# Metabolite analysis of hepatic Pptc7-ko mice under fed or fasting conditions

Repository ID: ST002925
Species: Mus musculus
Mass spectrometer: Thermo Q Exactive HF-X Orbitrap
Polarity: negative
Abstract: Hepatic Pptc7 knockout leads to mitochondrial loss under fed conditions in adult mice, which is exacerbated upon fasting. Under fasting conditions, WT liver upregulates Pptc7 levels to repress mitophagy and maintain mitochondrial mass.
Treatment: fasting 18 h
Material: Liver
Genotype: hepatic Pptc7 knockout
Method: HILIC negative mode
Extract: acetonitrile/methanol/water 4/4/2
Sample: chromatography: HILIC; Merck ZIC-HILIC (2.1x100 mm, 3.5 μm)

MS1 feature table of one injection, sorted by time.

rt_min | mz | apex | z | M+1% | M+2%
3.36 | 140.035 | 1.3e6 | - | - | -
3.36 | 382.008 | 1.1e6 | - | - | -
3.36 | 304.087 | 9.4e5 | 1 | 19 | -
3.36 | 407.069 | 9.3e5 | - | - | -
3.36 | 91.029 | 9.3e5 | - | - | -
3.36 | 416.168 | 7.0e5 | 1 | 22 | -
3.36 | 122.024 | 6.2e5 | - | - | -
3.36 | 591.117 | 6.0e5 | - | - | -
3.37 | 331.078 | 3.2e6 | - | - | -
3.37 | 84.950 | 2.8e6 | - | - | -
3.37 | 244.059 | 6.5e5 | - | - | -
3.38 | 85.003 | 1.8e6 | - | - | -
3.38 | 242.817 | 6.6e5 | - | - | -
3.38 | 243.311 | 5.6e5 | - | - | -
3.39 | 124.006 | 1.2e6 | - | - | -
3.42 | 245.078 | 2.5e6 | - | - | -
3.42 | 210.044 | 1.7e6 | - | - | -
3.42 | 131.071 | 1.4e6 | - | - | -
3.46 | 91.029 | 9.0e5 | - | - | -
3.47 | 116.928 | 3.7e6 | - | - | -
3.47 | 244.897 | 6.7e5 | - | - | -
3.48 | 134.046 | 2.4e6 | - | - | -
3.48 | 186.113 | 8.3e5 | - | - | -
3.49 | 169.011 | 1.0e6 | - | - | -
3.49 | 88.011 | 7.9e5 | - | - | -
3.50 | 131.071 | 1.7e6 | - | - | -
3.50 | 171.986 | 8.1e5 | - | - | -
3.52 | 85.003 | 1.7e6 | - | - | -
3.56 | 474.854 | 1.3e6 | - | - | -
3.56 | 313.931 | 9.4e5 | - | - | -
3.56 | 436.857 | 8.7e5 | 1 | 21 | -
3.56 | 594.788 | 5.7e5 | - | - | -
3.57 | 112.051 | 2.0e6 | - | - | -
3.57 | 516.289 | 9.5e5 | - | - | -
3.57 | 572.806 | 8.5e5 | 1 | 39 | -
3.57 | 357.222 | 7.9e5 | - | - | -
3.57 | 516.810 | 7.3e5 | - | - | -
3.57 | 255.089 | 6.6e5 | - | - | -
3.58 | 197.043 | 1.0e6 | - | - | -
3.58 | 534.821 | 6.4e5 | - | - | -
3.59 | 337.236 | 6.8e5 | - | - | -
3.60 | 91.029 | 8.2e5 | - | - | -
3.64 | 85.003 | 1.9e6 | - | - | -
3.64 | 164.057 | 9.8e5 | - | - | -
3.65 | 516.289 | 1.0e6 | - | - | -
3.66 | 146.850 | 7.3e5 | - | - | -
3.66 | 154.876 | 6.5e5 | - | - | -
3.68 | 124.001 | 2.0e6 | - | - | -
3.70 | 134.046 | 2.1e6 | - | - | -
3.71 | 222.026 | 8.3e5 | - | - | -
3.73 | 131.071 | 2.2e6 | - | - | -
3.73 | 91.029 | 9.3e5 | - | - | -
3.74 | 112.040 | 1.7e6 | - | - | -
3.76 | 251.079 | 7.0e5 | - | - | -
3.77 | 84.950 | 2.7e6 | - | - | -
3.80 | 257.176 | 8.8e5 | - | - | -
3.80 | 151.144 | 8.2e5 | - | - | -
3.82 | 116.025 | 1.5e6 | - | - | -
3.82 | 91.029 | 8.4e5 | - | - | -
3.87 | 108.019 | 2.3e6 | - | - | -
3.87 | 151.058 | 8.2e5 | - | - | -
3.89 | 214.022 | 4.3e6 | - | - | -
3.89 | 99.008 | 1.1e6 | - | - | -
3.89 | 406.940 | 6.7e5 | - | - | -
3.90 | 137.035 | 8.3e5 | - | - | -
3.90 | 341.016 | 6.1e5 | - | - | -
3.91 | 117.045 | 1.7e6 | - | - | -
3.92 | 210.103 | 1.3e6 | - | - | -
3.94 | 122.975 | 2.2e6 | - | - | -
3.96 | 85.003 | 1.9e6 | - | - | -
3.96 | 91.029 | 9.9e5 | - | - | -
3.99 | 124.001 | 1.8e6 | - | - | -
4.00 | 85.003 | 1.8e6 | - | - | -
4.02 | 131.071 | 2.4e6 | 1 | 7 | -
4.03 | 150.905 | 1.5e6 | - | - | -
4.03 | 151.144 | 8.5e5 | - | - | -
4.03 | 151.148 | 5.9e5 | - | - | -
4.07 | 152.023 | 2.6e6 | - | - | -
4.07 | 303.060 | 8.8e5 | - | - | -
4.07 | 516.283 | 8.2e5 | - | - | -
4.08 | 233.029 | 2.3e6 | 1 | 11 | -
4.09 | 131.071 | 2.4e6 | - | - | -
4.11 | 151.059 | 9.4e5 | - | - | -
4.11 | 150.993 | 8.2e5 | - | - | -
4.12 | 84.950 | 2.9e6 | - | - | -
4.12 | 124.001 | 1.8e6 | - | - | -
4.12 | 91.029 | 9.7e5 | - | - | -
4.12 | 254.101 | 6.9e5 | - | - | -
4.13 | 277.056 | 3.7e6 | 1 | 10 | -
4.13 | 151.061 | 7.6e5 | - | - | -
4.15 | 103.020 | 6.5e5 | - | - | -
4.19 | 129.019 | 2.2e6 | - | - | -
4.19 | 99.008 | 1.9e6 | - | - | -
4.19 | 206.082 | 7.4e5 | - | - | -
4.20 | 84.950 | 2.7e6 | - | - | -
4.20 | 116.025 | 1.7e6 | 1 | 8 | -
4.20 | 147.065 | 6.2e5 | - | - | -
4.22 | 122.975 | 1.7e6 | - | - | -
4.22 | 103.108 | 9.6e5 | - | - | -
4.22 | 91.029 | 9.2e5 | - | - | -
4.25 | 99.008 | 1.9e6 | - | - | -
4.25 | 103.020 | 9.0e5 | - | - | -
4.26 | 102.972 | 2.3e6 | - | - | -
4.26 | 103.106 | 1.2e6 | - | - | -
4.30 | 103.020 | 1.1e6 | - | - | -
4.31 | 411.194 | 1.2e6 | 1 | 22 | -
4.31 | 596.288 | 8.7e5 | - | - | -
4.31 | 351.173 | 5.6e5 | - | - | -
4.32 | 101.024 | 1.3e6 | - | - | -
4.32 | 331.186 | 7.7e5 | - | - | -
4.32 | 298.127 | 6.9e5 | - | - | -
4.34 | 78.918 | 1.3e6 | - | - | -
4.37 | 84.950 | 2.6e6 | - | - | -
4.37 | 138.055 | 1.5e6 | 1 | 9 | -
4.38 | 277.005 | 4.7e6 | - | - | -
4.38 | 129.018 | 2.6e6 | - | - | -
4.39 | 91.029 | 9.3e5 | - | - | -
4.41 | 103.058 | 1.4e6 | - | - | -
4.42 | 102.984 | 7.7e5 | - | - | -
4.43 | 124.001 | 1.6e6 | - | - | -
4.44 | 103.019 | 1.3e6 | - | - | -
4.45 | 84.950 | 2.7e6 | - | - | -
4.46 | 129.018 | 2.6e6 | - | - | -
4.47 | 102.971 | 1.9e6 | - | - | -
4.47 | 103.108 | 9.9e5 | - | - | -
4.49 | 119.975 | 2.2e6 | - | - | -
4.49 | 121.029 | 1.1e6 | - | - | -
4.49 | 91.029 | 8.9e5 | - | - | -
4.49 | 85.029 | 8.6e5 | - | - | -
4.51 | 274.166 | 1.7e6 | 1 | 18 | -
4.51 | 101.024 | 1.4e6 | - | - | -
4.51 | 516.290 | 1.3e6 | - | - | -
4.51 | 455.220 | 1.1e6 | 1 | 26 | -
4.51 | 163.006 | 5.7e5 | - | - | -
4.52 | 199.028 | 2.9e6 | - | - | -
4.52 | 208.028 | 1.9e6 | - | - | -
4.52 | 103.020 | 1.4e6 | - | - | -
4.53 | 165.019 | 2.8e6 | - | - | -
4.53 | 124.001 | 1.6e6 | - | - | -
4.54 | 186.046 | 7.1e5 | - | - | -
4.56 | 91.029 | 9.9e5 | - | - | -
4.56 | 131.034 | 7.9e5 | - | - | -
4.56 | 458.913 | 6.3e5 | - | - | -
4.56 | 271.076 | 5.6e5 | - | - | -
4.57 | 358.954 | 2.1e6 | 1 | 20 | -
4.57 | 162.041 | 1.1e6 | - | - | -
4.57 | 230.073 | 1.1e6 | 1 | 19 | -
4.57 | 354.983 | 7.3e5 | - | - | -
4.57 | 640.315 | 5.6e5 | - | - | -
4.57 | 440.958 | 5.6e5 | - | - | -
4.61 | 85.003 | 1.8e6 | - | - | -
4.61 | 105.043 | 1.7e6 | - | - | -
4.61 | 120.996 | 6.5e5 | - | - | -
4.63 | 103.020 | 1.3e6 | - | - | -
4.65 | 298.987 | 7.1e5 | - | - | -
4.66 | 71.013 | 1.9e6 | - | - | -
4.66 | 85.003 | 1.6e6 | - | - | -
4.66 | 87.044 | 1.0e6 | - | - | -
4.67 | 84.950 | 2.7e6 | - | - | -
4.67 | 119.975 | 2.4e6 | - | - | -
4.67 | 267.046 | 7.0e5 | - | - | -
4.70 | 80.902 | 5.5e5 | - | - | -
4.72 | 103.059 | 1.4e6 | - | - | -
4.73 | 84.950 | 2.8e6 | - | - | -
4.74 | 85.999 | 9.2e5 | - | - | -
4.74 | 103.108 | 7.9e5 | - | - | -
4.74 | 80.929 | 6.1e5 | - | - | -
4.75 | 103.058 | 1.3e6 | - | - | -
4.75 | 418.922 | 9.4e5 | - | - | -
4.76 | 71.013 | 2.1e6 | - | - | -
4.76 | 116.025 | 1.7e6 | - | - | -
4.78 | 111.008 | 3.0e6 | - | - | -
4.78 | 85.003 | 1.9e6 | - | - | -
4.78 | 169.849 | 6.8e5 | - | - | -
4.80 | 84.950 | 2.6e6 | - | - | -
4.80 | 165.894 | 2.0e6 | - | - | -
4.81 | 102.971 | 3.6e6 | - | - | -
4.81 | 252.935 | 3.2e6 | - | - | -
4.81 | 254.933 | 3.0e6 | 1 | 9 | -
4.81 | 163.896 | 1.9e6 | - | - | -
4.81 | 85.029 | 1.0e6 | - | - | -
4.81 | 347.026 | 5.7e5 | - | - | -
4.82 | 99.008 | 3.5e6 | - | - | -
4.82 | 252.884 | 5.5e5 | - | - | -
4.85 | 145.013 | 1.1e6 | - | - | -
4.86 | 79.956 | 7.3e5 | - | - | -
4.87 | 91.029 | 9.2e5 | - | - | -
4.88 | 99.008 | 3.6e6 | - | - | -
4.88 | 124.001 | 1.6e6 | - | - | -
4.88 | 103.020 | 1.2e6 | - | - | -
4.88 | 144.001 | 8.0e5 | - | - | -
4.89 | 129.018 | 4.1e6 | - | - | -
4.89 | 119.975 | 2.2e6 | - | - | -
4.89 | 201.017 | 5.5e5 | - | - | -
4.90 | 103.058 | 1.1e6 | - | - | -
4.94 | 112.987 | 3.0e6 | 1 | 6 | -
4.94 | 91.029 | 8.0e5 | - | - | -
4.95 | 119.975 | 2.1e6 | - | - | -
4.95 | 167.017 | 7.4e5 | - | - | -
4.95 | 83.013 | 6.1e5 | - | - | -
4.98 | 79.956 | 1.1e6 | - | - | -
4.98 | 167.017 | 9.4e5 | - | - | -
5.02 | 85.003 | 1.8e6 | - | - | -
5.03 | 165.977 | 7.8e5 | - | - | -
5.04 | 79.956 | 1.1e6 | - | - | -
5.05 | 119.975 | 2.3e6 | - | - | -
5.05 | 91.029 | 8.9e5 | - | - | -
5.07 | 84.950 | 2.7e6 | - | - | -
5.08 | 103.058 | 9.7e5 | - | - | -
5.09 | 103.021 | 9.9e5 | - | - | -
5.10 | 292.047 | 1.9e6 | - | - | -
5.12 | 119.975 | 2.4e6 | - | - | -
5.12 | 79.956 | 1.4e6 | - | - | -
5.12 | 166.155 | 1.1e6 | - | - | -
5.17 | 91.029 | 9.3e5 | - | - | -
5.17 | 103.020 | 7.8e5 | - | - | -
5.17 | 194.049 | 6.9e5 | - | - | -
5.18 | 267.109 | 3.0e6 | - | - | -
5.18 | 124.006 | 5.9e5 | - | - | -
5.20 | 85.003 | 1.9e6 | - | - | -
5.25 | 129.018 | 3.2e6 | - | - | -
5.25 | 224.085 | 1.9e6 | - | - | -
5.25 | 79.956 | 1.7e6 | - | - | -
5.29 | 165.979 | 1.0e6 | - | - | -
5.29 | 206.067 | 1.8e6 | - | - | -
5.29 | 199.037 | 7.2e5 | - | - | -
5.30 | 163.061 | 4.1e6 | - | - | -
5.30 | 99.008 | 2.4e6 | - | - | -
5.30 | 250.996 | 2.3e6 | - | - | -
5.30 | 248.021 | 2.1e6 | - | - | -
5.30 | 226.057 | 1.6e6 | 1 | 10 | -
5.30 | 167.017 | 1.4e6 | - | - | -
5.31 | 111.008 | 2.1e6 | - | - | -
5.32 | 165.977 | 9.6e5 | - | - | -
5.33 | 301.005 | 1.9e6 | 1 | 10 | -
5.33 | 167.017 | 1.4e6 | - | - | -
5.33 | 79.956 | 1.4e6 | - | - | -
5.33 | 223.028 | 1.3e6 | - | - | -
5.33 | 169.016 | 5.8e5 | - | - | -
5.35 | 106.980 | 1.4e6 | - | - | -
5.36 | 315.175 | 2.2e6 | - | - | -
5.37 | 166.054 | 8.9e5 | - | - | -
5.38 | 84.950 | 2.6e6 | - | - | -
5.43 | 99.008 | 2.1e6 | - | - | -
5.45 | 79.956 | 1.2e6 | - | - | -
5.46 | 84.950 | 2.8e6 | - | - | -
5.47 | 99.008 | 2.1e6 | - | - | -
5.47 | 166.158 | 1.0e6 | - | - | -
5.48 | 85.003 | 1.6e6 | - | - | -
5.48 | 91.029 | 9.5e5 | - | - | -
5.48 | 130.086 | 5.5e5 | - | - | -
5.49 | 91.029 | 7.7e5 | - | - | -
5.51 | 79.956 | 1.1e6 | - | - | -
5.52 | 85.003 | 1.8e6 | - | - | -
5.53 | 165.879 | 2.0e6 | - | - | -
5.53 | 111.008 | 1.8e6 | - | - | -
5.53 | 167.017 | 1.1e6 | - | - | -
5.53 | 512.839 | 9.4e5 | - | - | -
5.53 | 102.971 | 7.3e5 | - | - | -
5.54 | 166.154 | 8.3e5 | - | - | -
5.55 | 166.057 | 8.2e5 | - | - | -
5.57 | 165.976 | 6.2e5 | - | - | -
5.58 | 84.950 | 2.8e6 | - | - | -
5.58 | 79.956 | 1.1e6 | - | - | -
5.59 | 119.975 | 2.3e6 | - | - | -
5.59 | 111.008 | 1.8e6 | - | - | -
5.62 | 365.267 | 5.7e5 | - | - | -
5.64 | 99.008 | 2.1e6 | - | - | -
5.65 | 111.008 | 1.8e6 | - | - | -
5.68 | 91.029 | 9.3e5 | - | - | -
5.72 | 494.829 | 1.2e6 | 1 | 35 | -
5.72 | 244.897 | 1.1e6 | - | - | -
5.72 | 167.017 | 5.4e5 | - | - | -
5.73 | 85.003 | 1.7e6 | - | - | -
5.73 | 226.083 | 6.0e5 | - | - | -
5.75 | 435.861 | 1.2e6 | - | - | -
5.75 | 470.828 | 5.5e5 | 1 | 35 | -
5.76 | 572.806 | 8.4e5 | - | - | -
5.78 | 215.023 | 1.3e6 | - | - | -
5.79 | 146.850 | 6.1e5 | - | - | -
5.80 | 141.123 | 5.4e5 | - | - | -
5.84 | 177.040 | 1.8e6 | - | - | -
5.84 | 91.029 | 9.7e5 | - | - | -
5.84 | 128.034 | 9.0e5 | - | - | -
5.85 | 85.003 | 1.8e6 | - | - | -
5.87 | 192.066 | 7.1e5 | - | - | -
5.93 | 111.008 | 1.7e6 | - | - | -
5.94 | 99.008 | 2.1e6 | - | - | -
6.00 | 162.939 | 1.5e6 | - | - | -
6.04 | 151.025 | 7.8e5 | - | - | -
6.05 | 111.008 | 1.7e6 | - | - | -
6.06 | 99.008 | 2.1e6 | - | - | -
6.08 | 93.008 | 1.4e6 | - | - | -
6.08 | 91.029 | 1.0e6 | - | - | -
6.10 | 111.008 | 1.7e6 | - | - | -
6.15 | 99.008 | 2.2e6 | - | - | -
6.15 | 85.003 | 1.9e6 | - | - | -
6.19 | 596.288 | 1.4e6 | - | - | -
6.19 | 91.029 | 9.8e5 | - | - | -
6.20 | 158.082 | 3.7e6 | 1 | 9 | -
6.20 | 337.236 | 6.6e5 | - | - | -
6.24 | 85.003 | 2.1e6 | - | - | -
6.24 | 93.008 | 1.2e6 | - | - | -
6.25 | 111.008 | 1.7e6 | - | - | -
6.26 | 85.003 | 1.8e6 | - | - | -
6.29 | 789.528 | 2.4e6 | - | - | -
6.29 | 351.221 | 6.1e5 | - | - | -
6.30 | 129.019 | 3.9e6 | - | - | -
6.30 | 91.029 | 1.0e6 | - | - | -
6.32 | 162.982 | 2.2e6 | - | - | -
6.32 | 190.054 | 1.5e6 | - | - | -
6.32 | 114.935 | 1.3e6 | - | - | -
6.33 | 516.289 | 1.1e6 | - | - | -
6.35 | 135.970 | 2.9e6 | - | - | -
6.35 | 85.003 | 1.9e6 | - | - | -
6.36 | 788.525 | 4.6e6 | - | - | -
6.36 | 790.540 | 4.3e6 | 1 | 50 | -
6.36 | 191.019 | 2.1e6 | - | - | -
6.36 | 516.289 | 9.9e5 | - | - | -
6.36 | 786.509 | 7.4e5 | 1 | 55 | -
6.43 | 85.003 | 1.8e6 | - | - | -
6.43 | 114.935 | 1.3e6 | - | - | -
6.43 | 91.029 | 9.6e5 | - | - | -
6.44 | 111.008 | 1.7e6 | - | - | -
6.46 | 792.549 | 7.4e5 | - | - | -
6.46 | 848.542 | 7.2e5 | 1 | 48 | -
6.46 | 761.497 | 5.8e5 | - | - | -
6.51 | 85.003 | 1.7e6 | - | - | -
6.52 | 99.008 | 2.3e6 | - | - | -
6.53 | 199.996 | 7.0e5 | - | - | -
6.53 | 431.229 | 5.4e5 | 1 | 25 | -
6.54 | 98.024 | 2.0e6 | - | - | -
6.54 | 844.512 | 1.6e6 | 1 | 49 | -
6.54 | 760.493 | 1.1e6 | - | - | -
6.55 | 516.289 | 8.2e5 | - | - | -
6.57 | 111.008 | 1.8e6 | - | - | -
6.57 | 93.009 | 1.2e6 | - | - | -
6.58 | 820.513 | 6.5e5 | 1 | 44 | -
6.60 | 736.493 | 1.1e6 | 1 | 51 | -
6.64 | 99.008 | 2.6e6 | - | - | -
6.65 | 111.008 | 2.0e6 | - | - | -
6.65 | 232.694 | 5.9e5 | - | - | -
6.66 | 84.950 | 3.0e6 | - | - | -
6.66 | 159.965 | 7.6e5 | - | - | -
6.66 | 197.031 | 6.3e5 | - | - | -
6.68 | 87.008 | 1.0e6 | - | - | -
6.68 | 392.851 | 9.4e5 | 1 | 31 | -
6.71 | 156.066 | 2.1e6 | - | - | -
6.71 | 114.935 | 8.8e5 | - | - | -
6.71 | 140.908 | 8.4e5 | - | - | -
6.71 | 146.850 | 8.2e5 | - | - | -
6.71 | 154.876 | 7.3e5 | - | - | -
6.72 | 740.524 | 5.1e6 | 1 | 41 | -
6.72 | 294.942 | 7.7e5 | - | - | -
6.73 | 85.003 | 1.6e6 | - | - | -
6.73 | 328.964 | 5.9e5 | - | - | -
6.75 | 234.929 | 9.4e5 | - | - | -
6.76 | 742.540 | 3.7e6 | 1 | 51 | 12
6.76 | 111.008 | 1.9e6 | - | - | -
6.76 | 293.945 | 1.1e6 | - | - | -
6.77 | 99.008 | 2.5e6 | - | - | -
6.77 | 194.988 | 5.9e5 | - | - | -
6.78 | 311.902 | 4.4e6 | - | - | -
6.78 | 204.066 | 3.1e6 | 1 | 12 | -
6.78 | 119.975 | 2.0e6 | - | - | -
6.78 | 85.003 | 1.8e6 | - | - | -
6.78 | 117.055 | 1.0e6 | - | - | -
6.78 | 91.029 | 1.0e6 | - | - | -
6.79 | 94.980 | 4.1e6 | - | - | -
6.79 | 712.494 | 8.4e5 | 1 | 44 | -
6.79 | 352.858 | 7.7e5 | - | - | -
6.81 | 235.921 | 5.5e5 | - | - | -
6.82 | 119.975 | 1.8e6 | - | - | -
6.83 | 371.869 | 1.3e6 | - | - | -
6.83 | 796.513 | 5.9e5 | 1 | 37 | -
6.84 | 372.865 | 9.4e5 | - | - | -
6.86 | 99.008 | 2.4e6 | - | - | -
6.86 | 98.024 | 1.5e6 | - | - | -
6.87 | 237.091 | 4.3e6 | - | - | -
6.87 | 293.891 | 3.8e6 | - | - | -
6.87 | 312.899 | 2.9e6 | - | - | -
6.87 | 294.888 | 2.4e6 | - | - | -
6.87 | 207.994 | 2.4e6 | - | - | -
6.87 | 430.836 | 1.1e6 | - | - | -
6.87 | 500.279 | 8.0e5 | - | - | -
6.87 | 452.818 | 6.9e5 | - | - | -
6.88 | 310.956 | 1.0e6 | 1 | 20 | -
6.88 | 512.269 | 9.7e5 | 1 | 29 | -
6.88 | 274.880 | 8.1e5 | - | - | -
6.88 | 208.934 | 7.0e5 | - | - | -
6.88 | 456.844 | 5.8e5 | - | - | -
6.88 | 276.943 | 5.5e5 | - | - | -
6.89 | 235.954 | 4.0e6 | - | - | -
6.89 | 156.001 | 3.1e6 | - | - | -
6.89 | 305.023 | 1.5e6 | - | - | -
6.90 | 136.990 | 1.4e6 | - | - | -
6.91 | 116.928 | 1.9e6 | - | - | -
6.92 | 313.931 | 1.3e6 | - | - | -
6.92 | 157.005 | 7.8e5 | - | - | -
6.93 | 156.998 | 2.1e6 | - | - | -
